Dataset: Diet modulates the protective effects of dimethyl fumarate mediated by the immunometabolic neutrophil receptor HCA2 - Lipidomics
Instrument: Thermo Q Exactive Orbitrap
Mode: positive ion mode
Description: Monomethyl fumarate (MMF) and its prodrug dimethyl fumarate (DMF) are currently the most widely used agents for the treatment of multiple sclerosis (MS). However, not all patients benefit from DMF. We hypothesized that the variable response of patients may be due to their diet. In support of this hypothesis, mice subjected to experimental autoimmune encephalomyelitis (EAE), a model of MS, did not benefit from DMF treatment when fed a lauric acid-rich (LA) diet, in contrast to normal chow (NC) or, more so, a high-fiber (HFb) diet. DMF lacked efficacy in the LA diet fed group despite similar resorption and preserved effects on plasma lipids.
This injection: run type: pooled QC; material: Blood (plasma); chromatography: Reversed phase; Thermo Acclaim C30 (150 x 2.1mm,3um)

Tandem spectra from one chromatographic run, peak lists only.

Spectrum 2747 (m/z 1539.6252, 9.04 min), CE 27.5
m/z:125.000 intensity:3
m/z:146.982 intensity:15
m/z:184.074 intensity:100
m/z:575.506 intensity:4
m/z:597.487 intensity:15
m/z:598.491 intensity:11
m/z:721.480 intensity:7
m/z:722.484 intensity:5
m/z:780.553 intensity:6
m/z:781.558 intensity:6

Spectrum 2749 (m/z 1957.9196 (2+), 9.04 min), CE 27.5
m/z:272.189 intensity:26
m/z:403.592 intensity:36
m/z:506.410 intensity:30
m/z:575.506 intensity:64
m/z:576.514 intensity:39
m/z:597.489 intensity:84
m/z:598.494 intensity:42
m/z:647.507 intensity:63
m/z:721.475 intensity:49
m/z:743.860 intensity:37
m/z:755.479 intensity:36
m/z:758.580 intensity:67
m/z:780.554 intensity:100
m/z:781.560 intensity:51
m/z:1185.464 intensity:38
m/z:1418.501 intensity:44
m/z:1693.698 intensity:51
m/z:1922.767 intensity:46
m/z:2578.287 intensity:53
m/z:3533.233 intensity:61

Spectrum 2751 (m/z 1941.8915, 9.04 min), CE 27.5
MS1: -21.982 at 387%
m/z:146.982 intensity:49
m/z:148.078 intensity:13
m/z:154.980 intensity:13
m/z:178.758 intensity:13
m/z:184.074 intensity:100
m/z:184.713 intensity:15
m/z:186.904 intensity:15
m/z:198.090 intensity:28
m/z:202.427 intensity:14
m/z:336.698 intensity:18
m/z:387.457 intensity:20
m/z:476.678 intensity:26
m/z:509.666 intensity:21
m/z:575.503 intensity:32
m/z:597.488 intensity:90
m/z:603.035 intensity:22
m/z:647.500 intensity:32
m/z:721.484 intensity:54
m/z:780.555 intensity:66

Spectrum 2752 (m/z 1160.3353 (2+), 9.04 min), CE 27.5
m/z:184.074 intensity:28
m/z:189.231 intensity:8
m/z:205.373 intensity:8
m/z:575.505 intensity:23
m/z:576.516 intensity:14
m/z:597.487 intensity:100
m/z:598.488 intensity:54
m/z:721.483 intensity:53
m/z:722.489 intensity:40
m/z:780.554 intensity:57
m/z:781.558 intensity:48
m/z:1294.509 intensity:13

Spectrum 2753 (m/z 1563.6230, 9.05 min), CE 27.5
m/z:146.982 intensity:12
m/z:184.074 intensity:100
m/z:597.484 intensity:13
m/z:598.492 intensity:9
m/z:621.488 intensity:9
m/z:622.499 intensity:9
m/z:647.503 intensity:4
m/z:721.483 intensity:4
m/z:780.555 intensity:7
m/z:1237.452 intensity:3
m/z:1292.220 intensity:3
m/z:1532.739 intensity:4

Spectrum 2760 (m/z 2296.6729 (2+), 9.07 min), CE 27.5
m/z:575.506 intensity:11
m/z:597.487 intensity:62
m/z:598.491 intensity:11
m/z:721.480 intensity:61
m/z:722.484 intensity:11
m/z:758.571 intensity:3
m/z:772.591 intensity:5
m/z:780.554 intensity:100
m/z:781.557 intensity:26
m/z:1538.124 intensity:9
m/z:1539.123 intensity:5

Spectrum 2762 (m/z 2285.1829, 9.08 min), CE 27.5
m/z:184.074 intensity:100
m/z:185.078 intensity:3
m/z:198.089 intensity:6
m/z:508.002 intensity:4
m/z:575.506 intensity:5
m/z:597.488 intensity:18
m/z:721.485 intensity:16
m/z:758.575 intensity:7
m/z:780.557 intensity:21
m/z:781.560 intensity:5

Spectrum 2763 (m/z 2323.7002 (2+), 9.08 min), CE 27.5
m/z:347.426 intensity:5
m/z:371.344 intensity:6
m/z:575.508 intensity:9
m/z:576.509 intensity:8
m/z:597.487 intensity:53
m/z:598.494 intensity:39
m/z:621.484 intensity:7
m/z:623.505 intensity:11
m/z:647.506 intensity:12
m/z:648.512 intensity:9
m/z:721.482 intensity:65
m/z:722.485 intensity:36
m/z:747.497 intensity:8
m/z:758.574 intensity:33
m/z:759.571 intensity:11
m/z:771.494 intensity:7
m/z:780.553 intensity:100
m/z:781.558 intensity:58
m/z:782.563 intensity:23
m/z:806.571 intensity:19
m/z:808.592 intensity:14
m/z:830.571 intensity:8
m/z:831.577 intensity:12
m/z:1277.365 intensity:7
m/z:1332.990 intensity:9
m/z:1714.849 intensity:8

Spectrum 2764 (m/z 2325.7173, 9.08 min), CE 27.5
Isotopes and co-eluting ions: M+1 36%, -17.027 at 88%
m/z:184.074 intensity:100
m/z:185.077 intensity:5
m/z:597.491 intensity:4
m/z:758.574 intensity:6
m/z:759.580 intensity:3

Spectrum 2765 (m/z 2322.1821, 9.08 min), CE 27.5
m/z:177.489 intensity:4
m/z:184.074 intensity:65
m/z:198.090 intensity:18
m/z:212.435 intensity:4
m/z:213.178 intensity:5
m/z:575.504 intensity:30
m/z:576.509 intensity:10
m/z:593.541 intensity:6
m/z:597.486 intensity:100
m/z:598.409 intensity:8
m/z:598.487 intensity:31
m/z:599.493 intensity:7
m/z:621.487 intensity:10
m/z:622.493 intensity:10
m/z:623.507 intensity:10
m/z:647.506 intensity:19
m/z:648.511 intensity:7
m/z:721.477 intensity:63
m/z:722.486 intensity:18
m/z:780.554 intensity:79
m/z:781.557 intensity:28
m/z:782.571 intensity:9
m/z:804.566 intensity:8
m/z:806.577 intensity:10
m/z:830.570 intensity:12
m/z:1784.298 intensity:7

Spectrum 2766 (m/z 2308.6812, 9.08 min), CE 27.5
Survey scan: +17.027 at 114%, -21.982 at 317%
m/z:181.869 intensity:6
m/z:184.074 intensity:100
m/z:185.078 intensity:5
m/z:198.089 intensity:21
m/z:329.358 intensity:6
m/z:345.311 intensity:6
m/z:350.486 intensity:7
m/z:478.332 intensity:7
m/z:502.333 intensity:10
m/z:503.332 intensity:7
m/z:575.505 intensity:33
m/z:597.487 intensity:83
m/z:598.497 intensity:9
m/z:621.490 intensity:11
m/z:721.480 intensity:61
m/z:722.485 intensity:13
m/z:745.482 intensity:11
m/z:771.050 intensity:8
m/z:780.553 intensity:82
m/z:781.559 intensity:20
m/z:804.553 intensity:13
m/z:1113.732 intensity:8
m/z:1676.101 intensity:9

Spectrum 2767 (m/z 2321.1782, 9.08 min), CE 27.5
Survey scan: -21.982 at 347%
m/z:184.073 intensity:68
m/z:184.801 intensity:8
m/z:198.089 intensity:22
m/z:268.943 intensity:10
m/z:359.454 intensity:10
m/z:478.328 intensity:13
m/z:575.507 intensity:19
m/z:576.518 intensity:13
m/z:597.489 intensity:100
m/z:598.495 intensity:31
m/z:621.487 intensity:14
m/z:647.504 intensity:21
m/z:665.140 intensity:12
m/z:680.799 intensity:12
m/z:721.477 intensity:66
m/z:722.482 intensity:20
m/z:780.552 intensity:67
m/z:781.558 intensity:15
m/z:2163.227 intensity:18

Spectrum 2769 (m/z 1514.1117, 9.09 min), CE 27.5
m/z:107.220 intensity:5
m/z:130.461 intensity:5
m/z:137.106 intensity:5
m/z:184.074 intensity:100
m/z:369.964 intensity:5
m/z:487.235 intensity:6
m/z:907.436 intensity:7

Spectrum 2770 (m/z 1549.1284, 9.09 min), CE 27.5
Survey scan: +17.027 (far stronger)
m/z:125.000 intensity:4
m/z:184.074 intensity:100
m/z:185.077 intensity:5

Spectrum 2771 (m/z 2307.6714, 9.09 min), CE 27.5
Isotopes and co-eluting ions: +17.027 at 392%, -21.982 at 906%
m/z:184.074 intensity:100
m/z:185.262 intensity:7
m/z:198.090 intensity:30
m/z:244.158 intensity:9
m/z:323.917 intensity:9
m/z:443.551 intensity:10
m/z:478.331 intensity:20
m/z:502.332 intensity:45
m/z:575.507 intensity:15
m/z:597.489 intensity:25
m/z:780.553 intensity:32
m/z:789.795 intensity:15
m/z:796.531 intensity:20

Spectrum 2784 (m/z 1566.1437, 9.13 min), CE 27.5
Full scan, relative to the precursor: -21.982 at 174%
m/z:184.074 intensity:100

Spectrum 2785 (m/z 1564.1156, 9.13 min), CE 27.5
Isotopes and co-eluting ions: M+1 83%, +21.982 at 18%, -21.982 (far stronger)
m/z:125.000 intensity:3
m/z:146.982 intensity:19
m/z:184.074 intensity:100
m/z:198.090 intensity:4
m/z:575.506 intensity:6
m/z:597.487 intensity:20
m/z:598.493 intensity:3
m/z:601.523 intensity:4
m/z:623.503 intensity:16
m/z:721.478 intensity:10
m/z:747.493 intensity:8
m/z:780.554 intensity:9
m/z:806.568 intensity:8

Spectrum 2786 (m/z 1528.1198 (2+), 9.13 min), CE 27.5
m/z:478.331 intensity:24
m/z:479.334 intensity:4
m/z:502.331 intensity:64
m/z:503.335 intensity:13
m/z:575.505 intensity:29
m/z:576.504 intensity:11
m/z:597.488 intensity:72
m/z:598.490 intensity:29
m/z:599.501 intensity:3
m/z:721.481 intensity:63
m/z:721.600 intensity:5
m/z:722.484 intensity:29
m/z:723.485 intensity:3
m/z:758.573 intensity:46
m/z:759.577 intensity:20
m/z:770.571 intensity:6
m/z:772.587 intensity:8
m/z:780.553 intensity:100
m/z:781.555 intensity:53
m/z:782.559 intensity:5
m/z:892.102 intensity:3
m/z:892.592 intensity:3
m/z:893.113 intensity:4
m/z:1020.723 intensity:8
m/z:1021.228 intensity:5
m/z:1036.786 intensity:4
m/z:1061.794 intensity:6
m/z:1148.337 intensity:3
m/z:1148.849 intensity:13
m/z:1149.347 intensity:10
m/z:1491.766 intensity:3
m/z:1516.136 intensity:5
m/z:1517.138 intensity:6
m/z:1528.121 intensity:29
m/z:1538.104 intensity:4
m/z:1635.380 intensity:4

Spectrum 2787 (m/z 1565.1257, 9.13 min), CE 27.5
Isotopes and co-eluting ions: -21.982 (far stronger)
m/z:125.000 intensity:3
m/z:146.982 intensity:14
m/z:184.074 intensity:100
m/z:185.077 intensity:4
m/z:198.089 intensity:3
m/z:575.503 intensity:4
m/z:597.487 intensity:10
m/z:598.488 intensity:6
m/z:623.503 intensity:9
m/z:624.504 intensity:5
m/z:721.478 intensity:5
m/z:747.496 intensity:4
m/z:748.506 intensity:3
m/z:780.553 intensity:4
m/z:806.571 intensity:5
m/z:807.575 intensity:3

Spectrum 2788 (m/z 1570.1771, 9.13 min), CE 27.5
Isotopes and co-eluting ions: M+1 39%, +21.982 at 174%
m/z:184.074 intensity:100
m/z:185.078 intensity:13
m/z:186.078 intensity:3

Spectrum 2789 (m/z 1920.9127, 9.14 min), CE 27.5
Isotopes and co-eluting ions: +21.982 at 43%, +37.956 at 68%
m/z:146.982 intensity:12
m/z:184.074 intensity:100
m/z:185.078 intensity:6
m/z:198.090 intensity:6
m/z:502.335 intensity:3
m/z:575.507 intensity:3
m/z:576.511 intensity:4
m/z:597.486 intensity:16
m/z:598.491 intensity:12
m/z:599.495 intensity:5
m/z:623.505 intensity:3
m/z:721.481 intensity:8
m/z:722.485 intensity:6
m/z:758.574 intensity:5
m/z:780.551 intensity:11
m/z:781.561 intensity:7
m/z:782.565 intensity:4

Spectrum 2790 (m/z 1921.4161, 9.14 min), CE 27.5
m/z:146.982 intensity:6
m/z:184.074 intensity:100
m/z:185.077 intensity:5
m/z:198.089 intensity:4
m/z:502.329 intensity:5
m/z:597.487 intensity:8
m/z:598.491 intensity:7
m/z:721.479 intensity:5
m/z:722.487 intensity:3
m/z:758.576 intensity:4
m/z:780.554 intensity:6
m/z:781.557 intensity:4

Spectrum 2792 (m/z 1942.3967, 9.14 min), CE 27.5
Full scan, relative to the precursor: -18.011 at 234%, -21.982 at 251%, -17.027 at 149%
m/z:146.982 intensity:62
m/z:184.074 intensity:100
m/z:188.675 intensity:10
m/z:198.089 intensity:30
m/z:385.289 intensity:11
m/z:385.580 intensity:12
m/z:448.288 intensity:11
m/z:478.330 intensity:12
m/z:479.335 intensity:11
m/z:490.627 intensity:10
m/z:502.333 intensity:20
m/z:503.330 intensity:15
m/z:504.345 intensity:12
m/z:575.507 intensity:37
m/z:593.900 intensity:10
m/z:597.486 intensity:100
m/z:598.492 intensity:18
m/z:618.560 intensity:11
m/z:621.493 intensity:25
m/z:623.505 intensity:18
m/z:647.506 intensity:20
m/z:715.012 intensity:12
m/z:721.479 intensity:91
m/z:771.496 intensity:16
m/z:780.549 intensity:64
m/z:842.698 intensity:13
m/z:990.718 intensity:12
m/z:1157.324 intensity:13
m/z:1315.620 intensity:15

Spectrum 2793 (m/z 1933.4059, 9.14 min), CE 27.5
m/z:146.982 intensity:25
m/z:184.074 intensity:100
m/z:185.078 intensity:4
m/z:198.090 intensity:9
m/z:502.333 intensity:5
m/z:575.509 intensity:8
m/z:576.508 intensity:4
m/z:597.488 intensity:35
m/z:598.489 intensity:21
m/z:599.497 intensity:8
m/z:623.508 intensity:9
m/z:624.510 intensity:10
m/z:721.481 intensity:16
m/z:722.484 intensity:14
m/z:723.490 intensity:6
m/z:747.495 intensity:3
m/z:748.507 intensity:4
m/z:780.555 intensity:22
m/z:781.558 intensity:17
m/z:782.563 intensity:9
m/z:806.575 intensity:6
m/z:807.575 intensity:5
m/z:808.588 intensity:3
m/z:911.311 intensity:3

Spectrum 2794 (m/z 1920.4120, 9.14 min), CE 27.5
m/z:146.982 intensity:22
m/z:184.074 intensity:100
m/z:185.077 intensity:5
m/z:198.089 intensity:11
m/z:502.334 intensity:5
m/z:575.504 intensity:9
m/z:576.508 intensity:5
m/z:597.488 intensity:32
m/z:598.491 intensity:22
m/z:599.493 intensity:9
m/z:623.504 intensity:4
m/z:721.482 intensity:20
m/z:722.486 intensity:13
m/z:723.485 intensity:6
m/z:758.573 intensity:4
m/z:780.553 intensity:21
m/z:781.556 intensity:16
m/z:782.556 intensity:7
m/z:806.573 intensity:3

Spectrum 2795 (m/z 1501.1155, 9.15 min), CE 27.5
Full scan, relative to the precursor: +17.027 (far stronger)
m/z:121.052 intensity:4
m/z:156.521 intensity:4
m/z:184.074 intensity:100
m/z:185.077 intensity:11
m/z:217.310 intensity:5
m/z:383.849 intensity:4
m/z:555.900 intensity:5
m/z:652.239 intensity:4
m/z:745.673 intensity:5
m/z:1410.420 intensity:5
m/z:1456.019 intensity:6

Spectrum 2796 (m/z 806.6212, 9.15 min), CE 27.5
m/z:86.097 intensity:14
m/z:146.982 intensity:32
m/z:184.074 intensity:100
m/z:601.521 intensity:6
m/z:623.503 intensity:15

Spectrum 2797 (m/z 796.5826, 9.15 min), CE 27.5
m/z:86.097 intensity:17
m/z:91.951 intensity:13
m/z:162.956 intensity:32
m/z:184.074 intensity:100
m/z:737.453 intensity:4

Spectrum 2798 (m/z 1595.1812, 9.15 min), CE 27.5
m/z:125.000 intensity:4
m/z:184.074 intensity:100
m/z:185.077 intensity:15
m/z:186.078 intensity:4

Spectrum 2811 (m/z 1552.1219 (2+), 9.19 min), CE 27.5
m/z:465.241 intensity:4
m/z:575.506 intensity:22
m/z:576.508 intensity:9
m/z:597.487 intensity:100
m/z:598.491 intensity:37
m/z:599.500 intensity:4
m/z:601.521 intensity:7
m/z:602.529 intensity:3
m/z:623.503 intensity:33
m/z:624.507 intensity:13
m/z:721.481 intensity:76
m/z:722.484 intensity:27
m/z:723.489 intensity:5
m/z:747.495 intensity:25
m/z:748.500 intensity:10
m/z:780.554 intensity:100
m/z:781.557 intensity:43
m/z:782.560 intensity:6
m/z:806.570 intensity:32
m/z:807.574 intensity:15
